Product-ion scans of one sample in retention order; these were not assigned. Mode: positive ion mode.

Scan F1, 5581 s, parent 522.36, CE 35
Ion m/z = 183.98 504.44 505.47
rel. int. = 296 150 999

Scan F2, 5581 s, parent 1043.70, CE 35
Ion m/z = 504.39 522.47 536.45 625.42
rel. int. = 376 999 110 91

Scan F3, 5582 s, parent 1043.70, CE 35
Ion m/z = 504.43 505.51 522.39 523.50 536.47 625.32
rel. int. = 337 76 999 229 77 91

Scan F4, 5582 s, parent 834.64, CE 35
Ion m/z = 339.41 419.46 496.48
rel. int. = 52 195 999

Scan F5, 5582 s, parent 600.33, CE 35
Ion m/z = 182.05 184.83 244.03 262.15 415.19 504.46 582.34
rel. int. = 77 75 73 999 58 45 415

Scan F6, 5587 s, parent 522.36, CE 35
Ion m/z = 183.98 185.05 504.42 505.43
rel. int. = 381 64 489 999

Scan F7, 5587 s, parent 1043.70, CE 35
Ion m/z = 504.40 505.41 522.41 523.46 536.32 625.35
rel. int. = 343 72 999 163 58 77

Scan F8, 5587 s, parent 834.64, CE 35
Ion m/z = 339.41 419.29 496.40
rel. int. = 91 152 999

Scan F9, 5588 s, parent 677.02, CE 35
Ion m/z = 267.21 473.55 475.28 478.52 483.23 519.20 536.41 544.69 546.33 558.98 573.63 575.20 616.63 617.45 619.23 640.63 658.56 659.57
rel. int. = 212 244 285 223 244 270 342 311 283 267 246 351 241 324 235 842 999 436

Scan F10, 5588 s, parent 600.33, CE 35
Ion m/z = 182.09 184.97 244.10 262.02 339.33 582.43
rel. int. = 65 85 94 999 46 342

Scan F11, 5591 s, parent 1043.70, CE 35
Ion m/z = 504.46 505.47 506.48 522.37 523.37 524.48 536.51 537.50 625.39 626.49
rel. int. = 308 303 97 774 999 245 65 75 104 92

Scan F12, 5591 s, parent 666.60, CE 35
Ion m/z = 198.13 313.25 337.25 391.27 426.20 523.24 553.26 569.95 577.54 578.40 580.71 592.02 605.36 624.24 634.45 647.65 648.39 649.26
rel. int. = 378 385 821 426 563 358 474 999 366 509 397 380 335 382 422 400 908 997

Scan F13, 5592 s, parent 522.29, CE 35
Ion m/z = 184.09 504.41
rel. int. = 308 999

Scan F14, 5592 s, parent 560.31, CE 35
Ion m/z = 440.96 471.40 501.30 515.49 541.51 542.48
rel. int. = 55 70 999 47 114 225

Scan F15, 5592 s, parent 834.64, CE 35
Ion m/z = 339.27 419.36 420.45 496.35 497.41
rel. int. = 44 185 51 999 254

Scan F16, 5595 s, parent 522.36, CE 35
Ion m/z = 183.97 504.48
rel. int. = 314 999

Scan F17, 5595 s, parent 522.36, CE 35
Ion m/z = 183.99 184.96 185.97 505.64 506.43
rel. int. = 311 138 57 399 999

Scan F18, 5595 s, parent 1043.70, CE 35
Ion m/z = 504.47 505.44 506.48 522.39 523.39 524.50 536.41 537.51 625.30 626.24 985.67
rel. int. = 341 340 62 892 999 138 85 98 84 115 51

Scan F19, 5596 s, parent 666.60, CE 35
Ion m/z = 219.07 310.34 336.49 337.24 378.43 405.48 452.36 459.27 555.75 579.36 605.42 607.49 609.69 621.85 630.69 647.58 648.44 649.49
rel. int. = 288 407 249 258 284 236 202 307 249 256 789 224 223 325 409 451 999 277

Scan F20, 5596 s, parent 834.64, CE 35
Ion m/z = 339.36 419.35 420.39 496.41 497.35
rel. int. = 84 166 58 999 228

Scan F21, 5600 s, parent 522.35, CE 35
Ion m/z = 184.09 504.51
rel. int. = 303 999

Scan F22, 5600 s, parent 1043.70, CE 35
Ion m/z = 504.41 505.44 522.38 523.38 524.46 536.35 537.45 625.34 626.34
rel. int. = 324 342 910 999 116 68 64 79 136

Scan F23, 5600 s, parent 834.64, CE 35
Ion m/z = 339.35 419.30 496.40 497.52
rel. int. = 85 152 999 218

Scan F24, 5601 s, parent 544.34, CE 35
Ion m/z = 485.34 526.35
rel. int. = 999 53

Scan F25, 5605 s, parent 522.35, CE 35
Ion m/z = 183.97 504.43
rel. int. = 269 999

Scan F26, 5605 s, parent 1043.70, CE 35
Ion m/z = 504.47 522.45 536.33 625.35
rel. int. = 446 999 63 86

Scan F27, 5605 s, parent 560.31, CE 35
Ion m/z = 255.11 501.27 541.38 542.41
rel. int. = 40 999 83 41

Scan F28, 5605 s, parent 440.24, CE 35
Ion m/z = 184.06 422.31
rel. int. = 639 999

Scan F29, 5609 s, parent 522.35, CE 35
Ion m/z = 184.01 185.11 504.40 505.40
rel. int. = 521 55 738 999

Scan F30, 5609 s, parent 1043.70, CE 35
Ion m/z = 504.50 522.39 536.39 625.33
rel. int. = 339 999 52 72

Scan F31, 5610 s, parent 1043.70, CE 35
Ion m/z = 504.44 505.47 522.37 523.42 536.38 625.22
rel. int. = 367 95 999 177 51 100

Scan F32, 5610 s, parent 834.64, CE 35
Ion m/z = 339.38 419.44 496.38
rel. int. = 81 185 999

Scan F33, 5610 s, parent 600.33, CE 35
Ion m/z = 182.00 184.97 244.03 262.08 582.46
rel. int. = 78 48 82 999 242

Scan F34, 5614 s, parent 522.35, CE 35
Ion m/z = 184.01 184.97 504.52 505.43
rel. int. = 439 79 587 999

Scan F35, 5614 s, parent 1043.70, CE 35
Ion m/z = 504.44 522.36 536.37 625.37
rel. int. = 382 999 71 87

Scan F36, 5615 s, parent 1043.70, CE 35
Ion m/z = 504.39 505.43 522.39 523.46 536.41 625.31
rel. int. = 388 87 999 243 61 94

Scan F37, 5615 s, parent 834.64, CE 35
Ion m/z = 339.37 419.39 496.44
rel. int. = 57 179 999

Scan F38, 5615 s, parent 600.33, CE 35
Ion m/z = 182.05 184.92 244.10 262.03 582.39
rel. int. = 52 66 65 999 289

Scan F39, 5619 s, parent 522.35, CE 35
Ion m/z = 183.99 185.09 504.41 505.41
rel. int. = 547 65 960 999

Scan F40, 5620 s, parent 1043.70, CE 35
Ion m/z = 504.42 505.52 522.39 523.36 536.44 625.32
rel. int. = 396 47 999 184 59 120

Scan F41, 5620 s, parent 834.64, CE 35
Ion m/z = 339.42 419.46 496.40
rel. int. = 79 177 999

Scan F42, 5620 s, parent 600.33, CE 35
Ion m/z = 182.05 184.87 244.01 261.99 339.37 582.34
rel. int. = 64 76 53 999 47 304

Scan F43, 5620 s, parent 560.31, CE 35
Ion m/z = 459.21 501.29 541.40 542.29 543.07
rel. int. = 50 999 112 83 60

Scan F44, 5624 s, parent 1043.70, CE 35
Ion m/z = 504.41 505.45 522.40 523.35 524.39 536.49 537.39 625.33 626.33
rel. int. = 376 390 986 999 89 83 53 72 106

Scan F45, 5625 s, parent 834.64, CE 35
Ion m/z = 339.34 419.34 496.39 497.48
rel. int. = 73 154 999 266

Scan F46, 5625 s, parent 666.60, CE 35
Ion m/z = 277.31 311.28 327.33 441.43 464.51 491.64 506.09 522.46 523.55 527.86 564.44 592.37 599.63 607.70 622.48 643.97 648.41 649.33
rel. int. = 384 485 231 244 254 364 282 256 642 264 243 255 235 278 273 408 999 658

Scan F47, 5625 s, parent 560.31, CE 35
Ion m/z = 313.29 474.49 501.21 524.40 525.27 541.66 542.81
rel. int. = 48 48 999 50 42 171 83

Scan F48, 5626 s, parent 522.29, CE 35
Ion m/z = 183.97 504.42
rel. int. = 303 999

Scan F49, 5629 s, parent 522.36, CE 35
Ion m/z = 183.97 504.42
rel. int. = 317 999

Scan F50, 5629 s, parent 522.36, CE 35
Ion m/z = 184.01 185.07 186.12 504.41 505.58 506.45
rel. int. = 319 115 77 50 436 999

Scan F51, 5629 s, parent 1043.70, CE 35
Ion m/z = 504.47 505.42 506.54 522.37 523.39 524.46 536.49 537.42 625.37 626.29
rel. int. = 355 344 75 942 999 110 70 99 89 119

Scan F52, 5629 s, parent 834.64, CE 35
Ion m/z = 339.29 419.34 420.32 496.39 497.36
rel. int. = 78 161 41 999 260

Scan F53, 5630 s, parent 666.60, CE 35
Ion m/z = 252.45 261.08 311.35 321.28 375.45 427.90 478.23 481.14 579.45 585.71 607.66 608.68 615.09 630.63 632.38 637.04 648.38 649.33
rel. int. = 211 207 192 306 207 218 401 306 172 189 202 285 203 416 204 185 999 537

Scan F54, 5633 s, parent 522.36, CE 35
Ion m/z = 184.09 504.45
rel. int. = 311 999

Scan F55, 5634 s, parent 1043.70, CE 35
Ion m/z = 504.41 505.42 506.54 522.39 523.38 524.35 536.46 537.55 625.34 626.30
rel. int. = 319 376 43 861 999 119 58 49 71 105

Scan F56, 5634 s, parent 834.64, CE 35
Ion m/z = 339.36 419.37 420.41 496.39 497.44
rel. int. = 76 146 45 999 321

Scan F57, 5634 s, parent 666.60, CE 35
Ion m/z = 400.15 417.11 480.02 495.32 513.33 534.77 554.85 569.85 571.20 589.56 591.55 607.20 608.12 609.58 610.36 630.59 648.07 648.90
rel. int. = 207 322 234 261 225 200 204 602 334 214 197 288 265 443 342 369 567 999

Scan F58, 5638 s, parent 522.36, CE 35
Ion m/z = 184.05 504.42
rel. int. = 328 999

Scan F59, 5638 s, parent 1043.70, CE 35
Ion m/z = 504.49 522.35 536.48 625.37
rel. int. = 390 999 97 73

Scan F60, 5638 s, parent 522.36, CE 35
Ion m/z = 183.96 185.02 186.07 504.41 505.45 506.40
rel. int. = 307 131 42 40 415 999

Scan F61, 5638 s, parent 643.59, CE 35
Ion m/z = 226.01 293.08 335.41 349.30 382.36 409.88 431.43 446.39 507.45 555.47 579.41 583.46 597.31 607.18 624.73 625.58 626.50 643.64
rel. int. = 327 287 999 395 234 285 280 234 274 549 327 268 363 552 291 573 269 716

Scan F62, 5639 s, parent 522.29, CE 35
Ion m/z = 183.97 504.43
rel. int. = 306 999

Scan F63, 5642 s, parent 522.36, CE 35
Ion m/z = 184.00 184.99 504.58 505.45
rel. int. = 353 67 353 999

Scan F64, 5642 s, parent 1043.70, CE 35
Ion m/z = 504.43 522.41 536.38 625.35
rel. int. = 350 999 77 84

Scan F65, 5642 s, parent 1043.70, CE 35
Ion m/z = 504.41 505.44 522.40 523.45 536.48 625.36
rel. int. = 376 76 999 204 74 107

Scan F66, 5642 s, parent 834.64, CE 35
Ion m/z = 339.39 419.35 496.39
rel. int. = 86 184 999

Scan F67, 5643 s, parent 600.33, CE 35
Ion m/z = 182.06 184.92 244.08 262.11 582.40
rel. int. = 67 87 84 999 299

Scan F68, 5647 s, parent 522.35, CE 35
Ion m/z = 184.04 185.12 504.47 505.42
rel. int. = 558 59 952 999

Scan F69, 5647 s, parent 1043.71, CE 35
Ion m/z = 504.44 522.37 536.40 625.36
rel. int. = 348 999 67 101

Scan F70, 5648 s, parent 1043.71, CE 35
Ion m/z = 504.40 505.45 522.37 523.48 536.41 625.30
rel. int. = 392 99 999 222 59 74

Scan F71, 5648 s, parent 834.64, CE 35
Ion m/z = 339.38 419.32 496.44
rel. int. = 101 180 999

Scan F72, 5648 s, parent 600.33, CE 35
Ion m/z = 182.04 184.92 202.91 244.00 262.02 582.47
rel. int. = 71 95 44 100 999 259

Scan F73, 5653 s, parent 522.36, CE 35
Ion m/z = 183.99 184.98 504.46 505.43
rel. int. = 487 62 736 999

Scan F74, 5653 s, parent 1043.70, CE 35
Ion m/z = 504.43 505.51 522.36 523.44 536.34 625.30
rel. int. = 325 71 999 204 61 105

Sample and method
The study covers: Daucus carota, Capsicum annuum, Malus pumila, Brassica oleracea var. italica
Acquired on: LTQ-FT (Thermo Fisher Scientific)
Run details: isolate: KDRI2022_SE62_KP010; organism: Citrus unshiu; tissue: peeled fruit
Project: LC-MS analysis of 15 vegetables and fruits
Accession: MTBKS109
